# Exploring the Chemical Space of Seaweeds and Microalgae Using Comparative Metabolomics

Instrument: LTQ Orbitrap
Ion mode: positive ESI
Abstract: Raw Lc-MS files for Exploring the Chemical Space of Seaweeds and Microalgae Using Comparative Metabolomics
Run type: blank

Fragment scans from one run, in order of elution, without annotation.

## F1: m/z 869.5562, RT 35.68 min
[
(274.2557 77)
(284.0661 145)
(293.7140 43)
(302.3658 54)
(322.0142 51)
(397.9122 46)
(410.2783 47)
(418.5016 72)
(533.2545 107)
(537.5379 66)
(593.2733 142)
(599.5244 50)
(617.0854 68)
(644.5993 75)
(843.3531 62)
(846.0151 69)
(869.5545 999)
]

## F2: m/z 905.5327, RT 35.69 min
[
(284.0666 189)
(284.2772 49)
(303.0007 55)
(328.8816 79)
(362.7395 52)
(373.2644 66)
(389.4775 109)
(418.4799 52)
(520.5273 53)
(537.5076 65)
(583.3461 49)
(596.3112 61)
(613.1821 46)
(644.6009 75)
(722.1621 60)
(738.9701 54)
(742.6876 54)
(905.5318 999)
]

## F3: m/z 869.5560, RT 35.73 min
[
(258.1723 54)
(258.2990 71)
(258.3134 68)
(274.2511 75)
(284.0656 205)
(296.1392 55)
(364.3909 62)
(418.4958 70)
(472.4392 72)
(474.2247 64)
(474.5706 57)
(533.2526 107)
(593.2749 136)
(634.1517 65)
(805.8317 64)
(840.8302 77)
(865.5297 56)
(869.5552 999)
]

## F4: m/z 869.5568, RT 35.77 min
[
(274.2432 59)
(284.0664 157)
(307.9188 56)
(328.9059 61)
(335.0160 64)
(349.9716 60)
(373.2705 58)
(418.4780 59)
(472.4236 87)
(533.2569 73)
(537.5096 68)
(593.2736 192)
(617.0407 57)
(667.0695 57)
(673.2643 65)
(837.5570 52)
(840.8323 71)
(869.5543 999)
]

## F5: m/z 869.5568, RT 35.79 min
[
(251.8293 404)
(276.7980 373)
(284.0661 999)
(302.3586 451)
(346.1100 339)
(356.8592 315)
(375.8555 311)
(418.4910 422)
(472.4392 538)
(587.6708 317)
(592.0562 314)
(594.2807 469)
(644.6808 584)
(666.3712 327)
(704.5359 380)
(742.8417 474)
(810.9895 324)
(819.2357 412)
]

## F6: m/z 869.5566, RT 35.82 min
[
(284.0666 224)
(329.6503 71)
(358.3829 72)
(377.1311 58)
(409.9827 54)
(432.3218 54)
(452.2773 53)
(469.4568 56)
(474.6573 61)
(532.4615 77)
(533.2571 82)
(543.6251 60)
(593.2743 217)
(617.0461 77)
(638.9740 55)
(644.6743 81)
(805.8196 90)
(869.5546 999)
]

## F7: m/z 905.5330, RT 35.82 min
[
(253.2027 63)
(258.3239 110)
(269.9809 58)
(284.0661 211)
(324.2144 79)
(371.2647 66)
(373.2916 79)
(389.4723 59)
(468.4984 61)
(475.1754 63)
(512.1293 59)
(521.0948 63)
(574.5029 78)
(644.6719 71)
(660.7989 63)
(744.0358 68)
(824.0983 60)
(905.5311 999)
]

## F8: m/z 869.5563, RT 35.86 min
[
(249.8751 56)
(258.3015 69)
(274.2434 61)
(284.0652 210)
(418.4808 74)
(472.4296 58)
(532.4468 61)
(533.2506 103)
(592.2673 65)
(593.2747 204)
(644.6721 66)
(667.3886 49)
(740.7377 52)
(792.3032 49)
(805.8150 79)
(819.2612 70)
(840.7873 62)
(869.5547 999)
]

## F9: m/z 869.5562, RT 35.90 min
[
(249.8901 70)
(252.8044 53)
(258.2681 56)
(258.3252 70)
(263.9416 49)
(284.0653 180)
(373.2894 60)
(398.9465 53)
(497.6754 54)
(528.4526 49)
(533.2529 98)
(593.2751 215)
(644.7084 63)
(689.6045 50)
(733.4601 55)
(831.3633 47)
(840.8058 52)
(869.5544 999)
]

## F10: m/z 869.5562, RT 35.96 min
[
(230.1311 45)
(249.8865 65)
(251.8442 55)
(259.9036 58)
(284.0662 186)
(302.3648 61)
(335.0271 60)
(405.0233 42)
(410.0011 52)
(472.4444 66)
(491.7924 52)
(527.1297 57)
(576.7308 49)
(593.2755 144)
(729.3317 50)
(742.6352 56)
(805.8214 60)
(869.5546 999)
]

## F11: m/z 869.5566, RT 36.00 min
[
(258.2810 73)
(258.3009 115)
(284.0664 238)
(302.3639 83)
(304.2146 74)
(373.2888 66)
(418.1966 66)
(418.4990 83)
(464.1299 64)
(472.4453 87)
(534.3465 59)
(593.2745 146)
(608.2700 68)
(612.0944 60)
(644.7607 97)
(802.6948 66)
(834.7777 60)
(869.5557 999)
]

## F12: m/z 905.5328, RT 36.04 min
[
(249.8891 72)
(258.2905 76)
(274.2533 58)
(284.0666 189)
(295.1291 55)
(338.2278 53)
(454.2611 52)
(472.4458 102)
(472.4886 57)
(593.6837 67)
(594.3633 56)
(644.7141 77)
(676.6775 50)
(759.0698 48)
(805.8305 83)
(840.0508 56)
(840.8231 81)
(905.5320 999)
]

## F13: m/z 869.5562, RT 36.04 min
[
(239.7754 51)
(274.2514 50)
(284.0660 184)
(299.3296 52)
(307.3508 49)
(348.6675 51)
(349.1903 52)
(373.2838 50)
(472.4436 76)
(533.2523 106)
(537.5374 68)
(593.2743 146)
(597.5394 51)
(644.7145 92)
(692.2045 53)
(715.6178 67)
(805.8345 61)
(869.5542 999)
]

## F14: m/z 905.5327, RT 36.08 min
[
(284.0661 165)
(330.6973 37)
(364.3488 46)
(389.3781 41)
(418.4649 59)
(452.4341 54)
(468.1988 41)
(557.1240 39)
(714.2197 50)
(771.8412 59)
(785.3769 52)
(798.2732 53)
(805.8325 64)
(824.3633 49)
(905.5306 999)
]

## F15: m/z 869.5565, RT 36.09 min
[
(249.8857 67)
(258.3164 56)
(284.0665 184)
(370.2434 57)
(373.2830 68)
(418.4902 70)
(472.4377 96)
(533.2547 108)
(556.2222 57)
(593.2747 163)
(644.6735 64)
(715.6477 82)
(742.5419 56)
(743.1783 62)
(788.8661 68)
(819.2488 70)
(840.8419 69)
(869.5546 999)
]

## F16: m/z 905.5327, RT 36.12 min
[
(249.8579 56)
(250.8335 57)
(251.8351 90)
(284.0661 171)
(334.9848 70)
(373.2415 54)
(418.4507 68)
(433.9821 56)
(472.3909 59)
(537.4694 57)
(622.8111 58)
(627.4284 54)
(644.6945 98)
(775.9795 55)
(807.4743 66)
(819.2747 60)
(855.7596 55)
(905.5319 999)
]

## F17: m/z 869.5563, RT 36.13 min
[
(249.8667 57)
(253.1552 66)
(258.2539 93)
(258.2815 77)
(258.2963 74)
(274.2343 98)
(284.0670 204)
(370.0223 55)
(418.4631 67)
(446.3343 57)
(488.0112 55)
(536.0847 55)
(593.2750 236)
(644.6981 76)
(715.6111 68)
(742.5175 64)
(839.8311 58)
(869.5556 999)
]

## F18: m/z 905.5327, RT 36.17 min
[
(258.2852 82)
(274.2257 75)
(284.0663 215)
(328.9227 54)
(334.9937 74)
(343.7119 60)
(418.4502 97)
(472.3954 123)
(525.6118 58)
(537.4740 73)
(644.6816 81)
(645.2530 62)
(700.9445 53)
(819.2402 74)
(837.1892 59)
(861.3130 76)
(890.9103 66)
(905.5319 999)
]

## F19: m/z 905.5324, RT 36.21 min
[
(249.8695 83)
(258.2692 69)
(277.7829 57)
(282.8475 69)
(284.0660 199)
(373.2638 76)
(470.4272 56)
(472.4161 85)
(524.5804 59)
(537.5032 79)
(644.6912 95)
(666.8974 64)
(742.3210 100)
(805.8209 99)
(810.5372 68)
(821.4946 70)
(839.8441 92)
(905.5314 999)
]

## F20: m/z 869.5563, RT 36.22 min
[
(229.1597 71)
(284.0661 230)
(335.0164 71)
(356.4198 69)
(389.4723 95)
(418.4854 84)
(424.9136 66)
(472.4277 98)
(496.7918 72)
(532.5040 89)
(533.2560 107)
(542.6858 63)
(593.2740 221)
(617.0510 100)
(644.6884 146)
(656.7000 68)
(840.8055 85)
(869.5544 999)
]

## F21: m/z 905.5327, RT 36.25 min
[
(258.2607 68)
(258.2970 59)
(274.2407 71)
(274.3270 52)
(284.0664 182)
(302.3510 69)
(365.7188 51)
(373.2757 66)
(388.1769 55)
(418.4793 90)
(472.4286 75)
(552.6922 57)
(591.8149 55)
(665.3704 65)
(705.8859 57)
(775.7150 52)
(826.2814 57)
(905.5311 999)
]

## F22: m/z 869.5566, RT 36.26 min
[
(249.8930 77)
(251.8291 75)
(258.2189 89)
(258.2766 101)
(258.3105 75)
(284.0660 238)
(418.5025 81)
(428.3640 61)
(429.9691 61)
(472.4524 112)
(593.2725 152)
(617.0915 79)
(644.6818 112)
(805.8381 127)
(814.3726 66)
(815.9644 82)
(840.8323 97)
(869.5544 999)
]

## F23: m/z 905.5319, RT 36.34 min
[
(258.2712 77)
(258.2811 76)
(274.2502 62)
(284.0668 213)
(298.2313 52)
(352.0728 62)
(418.4955 63)
(472.4389 95)
(505.4176 52)
(523.5107 51)
(644.7205 74)
(742.3300 83)
(805.8319 60)
(819.2502 54)
(840.8239 82)
(848.8000 51)
(900.7534 52)
(905.5319 999)
]

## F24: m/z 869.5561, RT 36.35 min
[
(251.8386 86)
(258.2783 75)
(284.0664 183)
(302.3423 74)
(433.1930 72)
(472.4094 101)
(477.1431 68)
(533.2559 143)
(537.5038 90)
(569.8597 76)
(593.2721 161)
(642.8824 67)
(644.7096 99)
(764.5065 75)
(788.8778 91)
(805.8328 113)
(840.8115 83)
(869.5561 999)
]

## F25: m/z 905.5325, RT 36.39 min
[
(253.8163 55)
(258.2851 71)
(274.2195 64)
(284.0663 215)
(289.8768 69)
(311.9875 52)
(373.2421 67)
(437.8311 62)
(600.3226 55)
(644.7217 95)
(726.4557 59)
(742.3558 92)
(779.7800 55)
(805.8332 83)
(819.2228 72)
(840.8224 72)
(870.2164 61)
(905.5305 999)
]

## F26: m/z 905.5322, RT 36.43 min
[
(249.8777 73)
(257.3151 51)
(258.2220 68)
(258.2729 74)
(284.0662 215)
(335.0143 67)
(462.9889 53)
(472.4224 102)
(537.5132 81)
(556.3192 55)
(643.7593 49)
(646.6798 52)
(665.5543 54)
(673.6857 56)
(749.2279 50)
(766.8901 65)
(773.8317 54)
(905.5316 999)
]

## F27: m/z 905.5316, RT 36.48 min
[
(251.1089 42)
(259.1156 53)
(284.0667 143)
(328.9172 51)
(329.3115 42)
(366.7340 42)
(373.2518 61)
(418.4578 49)
(472.8102 40)
(513.4868 52)
(513.5835 45)
(522.0242 45)
(664.6234 48)
(670.7578 45)
(742.0758 56)
(805.8325 75)
(819.2355 86)
(905.5309 999)
]

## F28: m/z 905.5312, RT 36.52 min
[
(258.2519 54)
(258.3014 52)
(284.0659 126)
(302.3463 55)
(335.0114 46)
(373.2679 65)
(407.9796 38)
(418.4735 46)
(472.4147 43)
(570.3992 35)
(575.6975 40)
(584.2754 38)
(617.0353 50)
(774.1245 38)
(811.5569 41)
(840.8389 42)
(881.7264 37)
(905.5303 999)
]

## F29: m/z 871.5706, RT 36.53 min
[
(251.8142 67)
(258.2799 66)
(258.3155 73)
(284.0668 207)
(302.3432 67)
(362.3699 64)
(373.2650 73)
(418.4699 100)
(472.4106 111)
(483.6746 64)
(533.2532 90)
(580.3008 72)
(585.6877 68)
(593.2738 113)
(707.9895 65)
(805.8375 83)
(840.8264 99)
(871.5701 999)
]

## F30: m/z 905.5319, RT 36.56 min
[
(251.9948 60)
(284.0666 222)
(286.7121 61)
(302.3508 67)
(418.4756 65)
(421.3402 54)
(493.4023 57)
(524.2148 65)
(526.9016 58)
(537.5112 78)
(628.2757 54)
(649.0485 67)
(660.6594 58)
(741.7632 76)
(805.8338 77)
(829.4042 61)
(905.5311 999)
]

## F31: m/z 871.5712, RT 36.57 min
[
(238.2566 49)
(249.8847 75)
(258.2553 67)
(258.2961 56)
(262.3007 51)
(280.8403 44)
(284.0661 198)
(375.1900 51)
(472.4362 91)
(552.0474 51)
(593.2738 140)
(603.8771 64)
(644.6649 76)
(713.7220 61)
(805.8349 64)
(871.5704 999)
]

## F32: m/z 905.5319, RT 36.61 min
[
(249.8743 75)
(281.9602 62)
(284.0658 218)
(302.3489 68)
(348.2478 60)
(373.2702 69)
(418.4737 102)
(432.4775 87)
(492.9016 60)
(537.5090 69)
(614.5926 66)
(617.0317 77)
(681.8227 65)
(741.8011 81)
(761.5743 61)
(822.2554 78)
(889.6793 74)
(905.5320 999)
]

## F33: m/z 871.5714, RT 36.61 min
[
(258.2513 70)
(258.2797 59)
(284.0663 194)
(302.3483 76)
(311.0461 66)
(317.9986 55)
(328.9116 69)
(418.4792 61)
(451.0610 57)
(472.4215 60)
(526.2534 57)
(533.2535 93)
(554.6545 61)
(593.2748 91)
(741.8477 76)
(840.8434 69)
(858.0618 70)
(871.5704 999)
]

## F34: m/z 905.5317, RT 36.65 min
[
(252.0877 66)
(253.7684 68)
(284.0649 191)
(306.8246 63)
(342.0072 60)
(452.9980 62)
(468.4702 74)
(469.7271 59)
(537.5128 68)
(591.3146 71)
(602.1096 57)
(730.8553 69)
(770.5577 62)
(778.1566 59)
(805.8337 80)
(814.5394 60)
(840.8021 81)
(905.5305 999)
]

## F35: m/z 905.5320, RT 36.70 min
[
(258.2020 64)
(258.2993 62)
(284.0659 227)
(335.0141 63)
(335.3888 53)
(373.2718 65)
(472.4192 74)
(536.4954 59)
(537.5082 62)
(547.8127 63)
(603.8404 61)
(644.7332 95)
(662.2234 54)
(839.8497 67)
(851.3496 63)
(863.4872 56)
(886.4516 52)
(905.5307 999)
]

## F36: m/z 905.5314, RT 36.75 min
[
(238.7330 58)
(249.8990 60)
(258.2924 125)
(274.2652 78)
(284.0664 197)
(302.1104 57)
(328.9446 80)
(361.3813 61)
(432.5230 65)
(465.4802 62)
(472.4691 79)
(644.6759 59)
(644.7255 96)
(742.0595 74)
(788.8835 67)
(802.2799 62)
(877.0760 65)
(905.5306 999)
]

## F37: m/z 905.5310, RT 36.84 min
[
(235.9457 68)
(249.8792 87)
(258.1843 71)
(284.0653 206)
(292.1776 66)
(373.2757 73)
(395.9845 73)
(414.4059 67)
(418.4829 73)
(463.8362 65)
(472.4311 117)
(524.3433 66)
(616.3858 81)
(644.7403 110)
(668.8686 70)
(697.4963 65)
(877.6650 67)
(905.5308 999)
]

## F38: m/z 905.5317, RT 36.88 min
[
(258.1589 60)
(258.2786 85)
(259.0822 63)
(284.0657 236)
(302.3721 69)
(335.0386 84)
(373.2965 93)
(467.9325 62)
(472.4521 74)
(537.5451 112)
(548.9688 68)
(583.8212 68)
(599.3898 66)
(644.7117 88)
(839.9174 80)
(840.8073 95)
(847.9929 59)
(905.5298 999)
]

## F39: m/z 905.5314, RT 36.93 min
[
(258.2531 65)
(258.3071 63)
(284.0655 187)
(417.0140 54)
(418.5047 84)
(418.9514 55)
(434.6953 69)
(443.0552 55)
(448.2345 54)
(472.4557 65)
(613.5160 62)
(644.7518 93)
(746.7700 59)
(766.4699 53)
(769.8969 56)
(819.2154 63)
(840.7946 73)
(905.5304 999)
]

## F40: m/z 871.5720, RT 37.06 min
[
(249.8954 363)
(284.0661 999)
(335.0414 334)
(373.2986 332)
(383.3391 302)
(394.1765 311)
(431.1616 389)
(472.4598 415)
(489.6661 285)
(537.5483 304)
(540.0225 313)
(541.8766 283)
(576.5233 300)
(578.9618 304)
(593.2714 341)
(594.2768 789)
(644.7289 376)
(805.8376 559)
]

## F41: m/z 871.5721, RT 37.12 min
[
(258.2673 76)
(284.0655 112)
(289.8083 37)
(329.7753 39)
(332.9550 44)
(370.7692 42)
(418.4839 43)
(525.2836 38)
(533.2526 78)
(537.5230 36)
(593.2742 136)
(639.2608 37)
(667.7671 37)
(732.1710 47)
(741.8303 39)
(803.0063 41)
(805.8429 53)
(871.5698 999)
]

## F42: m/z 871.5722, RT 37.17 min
[
(258.2752 392)
(258.3097 437)
(263.7316 314)
(284.0664 999)
(309.2347 384)
(350.3840 310)
(388.4392 296)
(418.4771 388)
(472.4244 360)
(515.6280 301)
(537.5190 301)
(635.2589 332)
(635.4646 353)
(750.9512 321)
(786.9738 353)
(788.7031 337)
(805.8288 381)
(817.3995 352)
]

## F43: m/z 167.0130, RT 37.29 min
[
(50.0532 28)
(54.9162 26)
(60.0306 26)
(61.9179 27)
(70.0097 31)
(72.8779 31)
(77.0767 31)
(84.9597 983)
(89.1156 34)
(125.9862 999)
(128.9237 29)
(131.1503 35)
(134.0627 28)
(143.9968 288)
(161.1697 28)
(167.0124 57)
]

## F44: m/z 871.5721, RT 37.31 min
[
(249.8793 31)
(258.2935 37)
(282.7022 26)
(283.7675 26)
(284.0656 82)
(328.9093 35)
(373.2769 30)
(391.2833 113)
(418.4849 30)
(472.4322 50)
(533.2537 84)
(537.5184 26)
(566.9791 24)
(593.2750 138)
(607.6071 26)
(706.6094 24)
(805.8505 36)
(871.5702 999)
]

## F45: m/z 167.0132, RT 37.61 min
[
(55.8937 45)
(65.0181 52)
(72.0589 48)
(75.8755 44)
(81.0158 55)
(84.9600 870)
(125.9866 999)
(130.8698 42)
(132.9138 36)
(143.9973 318)
(151.9312 48)
(167.0130 54)
]

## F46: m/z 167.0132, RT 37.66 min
[
(60.0655 40)
(84.9599 922)
(103.9608 39)
(108.0417 43)
(112.0104 46)
(125.9865 999)
(126.1465 52)
(137.0888 41)
(143.9972 370)
]

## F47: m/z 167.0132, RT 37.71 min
[
(63.9096 51)
(64.9472 59)
(84.9599 938)
(93.1148 51)
(95.9855 58)
(96.9034 51)
(125.9865 999)
(143.9971 318)
]

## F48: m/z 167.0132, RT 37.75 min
[
(53.9731 56)
(54.0366 54)
(55.0054 47)
(67.0892 61)
(71.0168 70)
(81.9182 73)
(84.9600 984)
(86.0075 54)
(92.9591 58)
(94.0290 54)
(102.9710 53)
(118.1125 69)
(125.9865 999)
(135.9202 54)
(143.9972 261)
]

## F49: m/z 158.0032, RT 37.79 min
[
(72.9830 15)
(76.8849 16)
(78.9973 90)
(87.0100 19)
(93.0158 16)
(97.0078 125)
(106.9922 391)
(113.1238 17)
(124.9222 17)
(125.0029 168)
(130.0082 77)
(156.0461 18)
(158.0031 999)
]

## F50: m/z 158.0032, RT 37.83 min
[
(66.0995 16)
(78.9973 120)
(97.0079 159)
(106.9922 384)
(112.1018 16)
(120.0237 22)
(125.0028 162)
(130.0083 85)
(144.1487 16)
(148.0188 35)
(148.1313 20)
(158.0031 999)
]

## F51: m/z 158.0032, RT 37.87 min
[
(77.0449 17)
(78.9972 145)
(88.9877 16)
(93.0009 28)
(97.0079 151)
(103.9627 20)
(105.0681 20)
(106.9922 421)
(125.0028 179)
(130.0081 55)
(148.0190 30)
(158.0031 999)
]

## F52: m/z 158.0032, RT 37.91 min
[
(52.9328 16)
(58.0844 16)
(78.9973 111)
(83.0356 16)
(89.9221 20)
(94.0652 15)
(97.0078 131)
(102.0129 21)
(102.8550 17)
(106.9922 386)
(109.0512 17)
(125.0027 183)
(130.0081 78)
(149.0665 19)
(158.0031 999)
]

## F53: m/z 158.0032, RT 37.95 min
[
(51.9015 17)
(66.9057 17)
(78.9973 93)
(97.0079 142)
(106.9923 400)
(114.1096 16)
(120.0242 32)
(125.0029 171)
(125.8518 21)
(130.0084 92)
(148.0192 28)
(148.0572 15)
(158.0032 999)
]

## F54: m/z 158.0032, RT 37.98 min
[
(68.9601 18)
(75.8973 18)
(78.9973 126)
(97.0078 119)
(97.0725 19)
(106.9922 438)
(111.9181 18)
(117.0379 20)
(120.0238 46)
(125.0029 172)
(125.8569 21)
(130.0083 82)
(152.0507 17)
(153.9761 20)
(158.0032 999)
]

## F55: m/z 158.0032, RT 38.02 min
[
(78.9974 123)
(87.8879 17)
(89.0859 20)
(97.0080 124)
(106.9923 410)
(110.8515 16)
(111.9189 17)
(125.0029 201)
(125.8433 19)
(130.0083 57)
(134.0415 15)
(145.0275 17)
(152.9521 20)
(158.0032 999)
]

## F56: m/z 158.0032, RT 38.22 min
[
(51.9957 19)
(53.9936 19)
(58.0613 17)
(70.0536 20)
(78.9974 102)
(93.9213 18)
(96.1113 20)
(97.0079 121)
(97.0344 19)
(102.9762 18)
(106.9923 336)
(125.0029 176)
(126.9156 20)
(130.0083 58)
(146.8322 18)
(151.8329 20)
(158.0032 999)
]

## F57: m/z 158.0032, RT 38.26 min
[
(57.0374 23)
(61.0202 20)
(78.9972 106)
(81.1065 19)
(81.9478 21)
(88.8852 18)
(91.0274 23)
(97.0079 113)
(106.9923 391)
(111.0672 26)
(113.8705 23)
(120.0239 28)
(124.0213 20)
(125.0028 161)
(130.0082 69)
(139.1292 21)
(154.9724 20)
(158.0031 999)
]

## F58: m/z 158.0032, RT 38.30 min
[
(50.0633 20)
(54.9888 28)
(60.9585 20)
(62.8933 23)
(73.9458 21)
(74.9322 24)
(78.9972 116)
(97.0079 132)
(106.9923 403)
(114.0385 28)
(123.9008 24)
(125.0029 175)
(130.0084 78)
(158.0032 999)
]

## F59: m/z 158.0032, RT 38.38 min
[
(78.9972 103)
(89.9080 31)
(97.0079 107)
(106.9922 383)
(109.9587 23)
(125.0028 174)
(126.9661 21)
(130.0080 61)
(148.0190 36)
(158.0031 999)
]

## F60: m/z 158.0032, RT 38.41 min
[
(50.0363 20)
(54.8906 20)
(76.9264 24)
(78.9973 120)
(97.0078 140)
(106.9922 377)
(111.9074 26)
(115.0456 24)
(124.8500 21)
(125.0028 188)
(130.0088 47)
(143.8174 26)
(158.0031 999)
]
